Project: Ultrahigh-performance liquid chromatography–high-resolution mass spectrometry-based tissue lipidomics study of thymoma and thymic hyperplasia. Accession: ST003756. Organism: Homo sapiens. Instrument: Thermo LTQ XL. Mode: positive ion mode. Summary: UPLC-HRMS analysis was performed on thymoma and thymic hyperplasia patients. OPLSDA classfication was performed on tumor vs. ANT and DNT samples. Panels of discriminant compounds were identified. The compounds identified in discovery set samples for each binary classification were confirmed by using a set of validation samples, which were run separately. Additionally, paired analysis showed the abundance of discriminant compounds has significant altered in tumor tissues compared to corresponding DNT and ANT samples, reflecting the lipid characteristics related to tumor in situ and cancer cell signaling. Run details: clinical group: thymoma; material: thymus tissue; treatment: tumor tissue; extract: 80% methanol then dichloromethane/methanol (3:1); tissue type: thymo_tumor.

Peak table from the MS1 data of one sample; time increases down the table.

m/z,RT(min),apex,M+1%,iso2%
196.742,10.38,3.2e4,-,-
605.504,10.38,2.4e4,53,-
726.542,10.38,1.6e4,-,-
604.505,10.40,2.0e4,-,-
605.527,10.40,1.7e4,-,-
744.508,10.40,1.7e4,-,-
720.549,10.40,1.5e4,-,-
824.612,10.41,1.4e5,51,16
686.570,10.41,6.7e4,-,-
720.529,10.41,1.6e4,-,-
812.582,10.43,9.6e4,-,-
790.525,10.43,2.8e4,55,-
774.567,10.43,1.5e4,52,-
720.561,10.44,5.5e4,41,-
797.648,10.44,2.8e4,47,-
812.641,10.46,8.8e4,-,-
723.598,10.46,7.6e4,14,-
606.515,10.46,1.6e4,-,-
771.634,10.46,1.6e4,-,-
687.573,10.47,2.7e4,-,-
790.600,10.47,1.9e4,-,-
721.628,10.47,1.8e4,-,-
720.654,10.47,1.6e4,-,-
746.583,10.49,1.4e5,-,-
746.537,10.49,2.6e4,49,-
196.744,10.50,2.8e4,-,-
747.653,10.50,2.5e4,36,-
746.509,10.50,2.2e4,50,-
746.707,10.50,2.1e4,-,-
746.699,10.50,2.0e4,-,-
198.633,10.50,1.6e4,-,-
746.660,10.52,5.2e4,44,18
746.552,10.52,4.6e4,-,-
768.584,10.52,4.0e4,59,-
186.653,10.52,2.4e4,-,-
746.718,10.52,2.0e4,-,-
794.586,10.52,1.7e4,-,-
720.623,10.56,4.8e4,40,-
745.602,10.56,1.6e4,-,-
118.086,10.58,1.2e5,-,-
720.571,10.58,4.5e4,-,-
812.589,10.58,2.1e4,57,-
790.536,10.58,1.8e4,-,-
746.542,10.59,5.1e4,47,9
746.669,10.59,4.5e4,47,-
829.675,10.59,2.8e4,60,19
796.584,10.59,2.5e4,-,-
746.532,10.59,2.5e4,-,-
824.638,10.61,5.5e4,20,-
746.647,10.62,7.4e4,72,-
196.746,10.62,2.5e4,-,-
746.689,10.64,2.2e4,43,-
655.467,10.64,1.8e4,-,-
639.494,10.65,2.3e4,46,-
747.646,10.67,2.5e4,-,-
842.587,10.69,3.8e4,50,-
797.656,10.69,2.0e4,-,-
755.575,10.73,6.4e4,25,-
480.307,10.73,5.1e4,-,-
811.600,10.73,3.3e4,-,-
796.655,10.73,3.2e4,-,-
797.596,10.73,2.5e4,34,-
770.603,10.75,1.7e5,39,10
780.588,10.75,4.4e4,46,-
102.091,10.75,4.1e4,-,-
746.554,10.75,2.0e4,-,-
502.291,10.76,7.3e4,21,-
584.523,10.76,2.6e4,43,-
826.628,10.76,2.2e4,-,-
665.509,10.78,2.6e4,36,-
681.483,10.78,2.1e4,-,-
820.581,10.78,1.8e4,-,-
635.617,10.79,4.5e4,43,8
121.122,10.81,1.5e5,-,-
890.659,10.81,2.1e4,53,-
502.496,10.83,1.1e5,21,-
579.580,10.83,2.1e4,33,-
132.101,10.84,1.5e5,-,-
596.596,10.86,1.4e5,30,5
524.538,10.86,1.6e4,-,-
714.601,10.87,1.9e4,60,-
838.666,10.94,2.4e4,-,-
796.585,10.95,1.1e5,40,-
770.532,10.97,2.6e4,49,-
770.615,10.97,1.8e4,47,-
770.602,10.98,3.2e4,-,-
838.604,11.00,5.6e4,49,-
752.534,11.00,5.4e4,53,-
528.512,11.00,4.2e4,-,-
702.522,11.00,1.8e4,-,-
841.638,11.01,1.0e5,15,-
838.669,11.03,4.4e4,43,-
752.590,11.03,4.3e4,51,-
752.523,11.03,3.3e4,-,-
839.592,11.03,1.8e4,27,-
686.571,11.04,1.3e5,-,-
752.604,11.04,2.2e4,-,-
196.746,11.04,1.6e4,-,-
121.122,11.06,1.5e5,-,-
774.537,11.06,1.6e4,62,-
799.638,11.08,5.6e4,34,-
839.674,11.08,2.3e4,32,-
196.744,11.08,2.1e4,-,-
753.526,11.08,1.8e4,-,-
687.573,11.09,4.0e4,-,-
668.582,11.12,3.9e4,-,-
838.718,11.12,1.8e4,-,-
732.552,11.14,5.5e4,-,-
578.560,11.14,4.3e4,30,-
712.585,11.14,4.0e4,59,-
196.741,11.14,1.8e4,-,-
838.573,11.14,1.8e4,52,-
752.507,11.14,1.7e4,55,-
752.498,11.14,1.6e4,42,-
623.617,11.15,1.6e4,-,-
478.496,11.18,4.6e4,29,-
610.564,11.20,2.1e4,-,-
733.555,11.20,2.1e4,33,-
782.566,11.22,4.3e4,41,-
631.468,11.23,1.1e5,28,-
616.497,11.23,5.3e4,-,-
669.585,11.23,1.5e4,-,-
1097.016,11.26,2.0e4,-,-
1115.047,11.29,2.3e4,-,-
384.346,11.31,4.0e4,-,-
610.515,11.33,2.8e4,40,-
636.528,11.33,1.6e4,39,-
174.160,11.36,6.1e4,-,-
1114.044,11.36,3.6e4,-,-
874.665,11.36,3.5e4,51,15
184.073,11.36,2.6e4,-,-
822.597,11.36,2.0e4,-,-
868.602,11.36,1.8e4,-,-
429.404,11.37,3.5e4,-,-
358.367,11.37,1.8e4,26,-
610.519,11.37,1.6e4,-,-
132.101,11.39,1.3e5,-,-
145.169,11.39,6.1e4,-,-
274.274,11.39,2.8e4,14,-
116.143,11.39,2.7e4,-,-
522.542,11.41,5.3e4,16,-
103.122,11.41,2.7e4,-,-
436.340,11.41,2.1e4,31,-
641.509,11.42,5.9e4,36,8
330.336,11.42,2.1e4,21,-
117.138,11.44,3.6e4,-,-
657.483,11.44,3.3e4,-,-
104.070,11.44,2.8e4,-,-
1140.059,11.44,2.6e4,87,42
1123.031,11.44,1.8e4,94,42
734.603,11.44,1.8e4,43,16
1008.016,11.45,1.6e4,49,22
130.158,11.45,1.5e4,-,-
704.557,11.47,5.3e4,37,13
266.284,11.47,4.8e4,-,-
786.656,11.49,1.1e5,-,-
638.559,11.52,5.5e4,-,-
789.581,11.52,2.1e4,-,-
196.748,11.52,1.5e4,-,-
754.575,11.53,1.2e5,38,9
593.596,11.53,5.4e4,32,-
780.588,11.53,3.1e4,-,-
824.649,11.55,2.5e4,-,-
762.569,11.56,3.7e4,-,-
196.744,11.58,1.9e4,-,-
788.575,11.60,1.0e5,-,-
788.539,11.60,3.8e4,-,-
787.659,11.60,2.8e4,-,-
611.607,11.60,1.8e4,-,-
762.520,11.61,2.1e4,50,-
788.672,11.63,4.9e4,-,-
762.501,11.64,1.9e4,34,-
762.693,11.64,1.8e4,-,-
781.592,11.64,1.5e4,-,-
789.690,11.66,3.1e4,-,-
784.583,11.66,3.1e4,-,-
788.470,11.66,2.9e4,38,15
763.631,11.67,3.9e4,-,-
547.554,11.67,2.7e4,-,-
763.648,11.67,1.8e4,-,-
568.555,11.67,1.6e4,-,-
789.647,11.69,7.0e4,29,-
788.416,11.69,1.9e4,114,-
788.699,11.70,5.2e4,-,-
762.655,11.70,3.5e4,44,-
762.531,11.70,3.4e4,46,-
826.627,11.70,2.9e4,50,-
762.682,11.70,2.7e4,32,-
196.746,11.70,2.5e4,-,-
789.723,11.70,2.0e4,-,-
762.706,11.70,1.9e4,57,-
762.494,11.70,1.6e4,-,-
567.552,11.72,8.5e4,-,-
762.663,11.72,2.9e4,55,-
766.611,11.72,2.5e4,-,-
190.653,11.72,1.9e4,-,-
763.637,11.73,3.4e4,-,-
788.789,11.73,1.9e4,-,-
766.573,11.73,1.7e4,58,-
823.600,11.73,1.7e4,-,-
762.509,11.73,1.5e4,-,-
762.551,11.75,2.9e4,47,-
788.493,11.76,2.9e4,-,-
788.576,11.78,1.6e5,-,-
788.731,11.78,4.2e4,55,-
763.567,11.78,2.4e4,-,-
790.656,11.78,2.2e4,-,-
790.582,11.78,1.8e4,36,-
759.674,11.78,1.8e4,-,-
759.600,11.78,1.6e4,-,-
762.634,11.79,7.4e4,-,-
788.551,11.79,6.4e4,-,-
788.705,11.79,5.0e4,-,-
788.511,11.79,4.2e4,50,-
788.445,11.79,2.6e4,45,-
788.821,11.79,2.0e4,51,-
788.376,11.79,1.7e4,87,-
121.122,11.81,1.5e5,-,-
788.562,11.81,1.1e5,46,-
788.676,11.81,8.4e4,-,-
788.760,11.81,3.6e4,-,-
788.523,11.81,3.5e4,-,-
788.462,11.81,3.2e4,74,-
283.741,11.81,2.6e4,-,-
789.538,11.81,2.6e4,-,-
197.407,11.81,1.9e4,-,-
788.354,11.81,1.5e4,123,-
788.723,11.82,5.0e4,46,-
811.599,11.82,3.7e4,-,-
822.596,11.82,3.4e4,-,-
196.742,11.82,3.2e4,-,-
822.632,11.82,3.1e4,-,-
789.719,11.82,2.9e4,-,-
826.567,11.82,2.1e4,59,-
788.389,11.82,1.9e4,80,-
198.634,11.82,1.9e4,-,-
788.870,11.82,1.7e4,-,-
788.332,11.82,1.7e4,-,-
788.931,11.82,1.6e4,-,-
788.503,11.84,4.3e4,48,-
840.632,11.84,1.8e4,46,-
759.668,11.84,1.7e4,-,-
814.591,11.85,2.4e4,-,-
789.520,11.85,2.0e4,-,-
789.740,11.85,1.9e4,-,-
759.609,11.85,1.5e4,58,-
197.156,11.87,4.1e4,17,-
273.493,11.87,2.2e4,-,-
655.540,11.87,1.5e4,-,-
823.634,11.88,1.9e4,-,-
655.528,11.88,1.7e4,-,-
198.638,11.88,1.6e4,-,-
788.689,11.90,7.9e4,-,-
811.630,11.90,2.0e4,-,-
788.365,11.90,1.9e4,83,-
788.878,11.90,1.7e4,58,-
811.645,11.91,3.2e4,28,-
762.579,11.91,3.0e4,-,-
788.781,11.91,2.8e4,62,-
814.605,11.91,2.2e4,-,-
799.589,11.91,2.2e4,-,-
788.834,11.91,2.1e4,-,-
904.581,11.91,2.0e4,-,-
810.595,11.93,9.3e4,-,-
196.745,11.93,2.8e4,-,-
791.643,11.93,2.4e4,-,-
788.344,11.93,1.6e4,-,-
788.714,11.94,5.2e4,-,-
788.532,11.94,4.3e4,60,-
788.476,11.94,3.8e4,74,-
788.420,11.94,2.4e4,-,-
789.470,11.94,2.1e4,-,-
198.635,11.94,1.7e4,-,-
789.759,11.94,1.7e4,-,-
788.400,11.94,1.6e4,-,-
197.282,11.94,1.5e4,-,-
800.104,11.94,1.5e4,50,-
789.667,11.96,5.5e4,-,-
788.531,11.96,5.3e4,48,-
788.436,11.96,2.5e4,79,-
788.293,11.96,1.5e4,-,-
839.632,12.00,9.7e4,-,-
734.604,12.00,4.6e4,45,13
771.573,12.02,5.0e4,29,-
618.580,12.02,3.2e4,48,-
196.747,12.02,2.2e4,-,-
592.564,12.03,6.9e4,40,-
799.637,12.03,4.9e4,23,-
788.542,12.03,3.8e4,50,-
970.715,12.03,1.7e4,-,-
770.569,12.06,1.2e5,-,-
788.714,12.06,2.0e4,-,-
811.703,12.08,1.7e4,-,-
787.660,12.09,3.4e4,-,-
788.568,12.11,4.2e4,-,-
798.633,12.13,1.1e5,-,-
121.122,12.14,1.5e5,-,-
890.660,12.14,5.0e4,59,15
664.586,12.16,1.7e5,39,7
132.101,12.16,1.4e5,4,-
567.580,12.17,3.7e4,-,-
814.688,12.19,1.5e4,38,-
836.610,12.19,1.5e4,42,-
814.592,12.21,2.3e4,51,-
689.653,12.22,1.9e4,45,-
644.596,12.24,5.9e4,32,7
786.599,12.24,2.4e4,-,-
814.602,12.24,2.3e4,51,-
814.670,12.25,2.2e4,46,-
118.086,12.27,1.4e5,-,-
842.651,12.27,3.8e4,19,-
824.649,12.29,3.0e4,47,-
790.558,12.30,5.6e4,-,-
593.596,12.32,8.5e4,28,-
121.122,12.34,1.4e5,-,-
145.169,12.34,6.6e4,-,-
195.122,12.40,1.6e4,-,-
324.216,12.44,1.8e4,-,-
612.621,12.45,2.7e4,19,-
566.560,12.49,8.4e4,25,-
611.618,12.50,9.5e4,-,-
478.497,12.56,4.8e4,22,-
720.552,12.57,3.3e4,41,10
555.580,12.57,1.6e4,41,-
716.557,12.69,2.2e4,59,-
605.519,12.70,1.5e4,63,-
746.592,12.72,5.2e4,41,-
639.640,12.72,4.4e4,-,-
746.546,12.72,3.5e4,-,-
746.601,12.74,3.6e4,-,-
615.561,12.74,2.8e4,-,-
121.122,12.75,1.5e5,-,-
776.613,12.75,2.2e4,46,26
663.649,12.77,4.9e4,-,-
687.573,12.77,2.0e4,-,-
796.584,12.78,1.6e5,-,-
618.592,12.80,6.2e4,-,-
768.549,12.80,4.1e4,-,-
605.530,12.80,1.5e4,53,32
614.558,12.82,9.3e4,-,-
746.537,12.82,4.2e4,44,-
686.570,12.82,4.2e4,-,-
746.525,12.82,1.5e4,63,-
132.101,12.85,1.5e5,-,-
118.086,12.85,1.4e5,-,-
756.632,12.85,8.3e4,46,9
797.586,12.85,5.6e4,20,-
593.594,12.85,2.2e4,-,-
664.652,12.85,1.9e4,-,-
769.551,12.85,1.7e4,-,-
619.595,12.87,2.1e4,-,-
121.122,12.88,1.3e5,-,-
714.601,12.88,2.6e4,50,-
1008.017,12.88,2.5e4,74,-
118.086,12.95,1.2e5,-,-
605.523,12.95,1.6e4,-,-
824.651,12.96,1.3e5,-,-
529.515,12.96,1.5e4,-,-
808.664,13.00,3.6e4,50,16
812.615,13.01,5.3e4,41,-
717.620,13.01,2.4e4,17,-
110.059,13.01,1.6e4,-,-
825.654,13.03,5.1e4,24,6
688.586,13.05,7.6e4,34,-
716.617,13.06,4.9e4,-,-
118.086,13.10,1.4e5,-,-
266.284,13.10,8.7e4,-,-
547.554,13.11,4.8e4,-,-
174.160,13.13,9.6e4,-,-
866.662,13.13,8.8e4,-,-
145.169,13.13,8.3e4,-,-
117.138,13.13,5.7e4,-,-
103.122,13.13,4.0e4,-,-
100.111,13.13,1.9e4,-,-
132.101,13.15,1.5e5,-,-
118.086,13.15,1.4e5,-,-
867.664,13.22,3.9e4,22,6
113.107,13.22,2.5e4,-,-
130.158,13.22,2.3e4,-,-
746.601,13.22,2.3e4,-,-
118.086,13.23,1.4e5,-,-
798.599,13.23,6.4e4,41,10
115.122,13.23,2.1e4,-,-
549.570,13.23,1.5e4,-,-
844.605,13.25,1.3e5,38,10
121.122,13.27,1.3e5,-,-
519.523,13.27,1.5e4,-,-
773.622,13.28,1.7e4,23,-
502.497,13.30,1.6e5,25,3
132.101,13.30,1.4e5,-,-
813.682,13.30,3.4e4,41,11
104.106,13.30,2.2e4,-,-
184.073,13.32,3.1e4,-,-
646.575,13.35,5.2e4,35,-
772.619,13.35,4.2e4,-,-
674.606,13.37,3.7e4,46,11
776.613,13.37,1.9e4,46,-
819.591,13.39,3.9e4,-,-
121.122,13.42,1.2e5,-,-
132.101,13.47,1.5e5,-,-
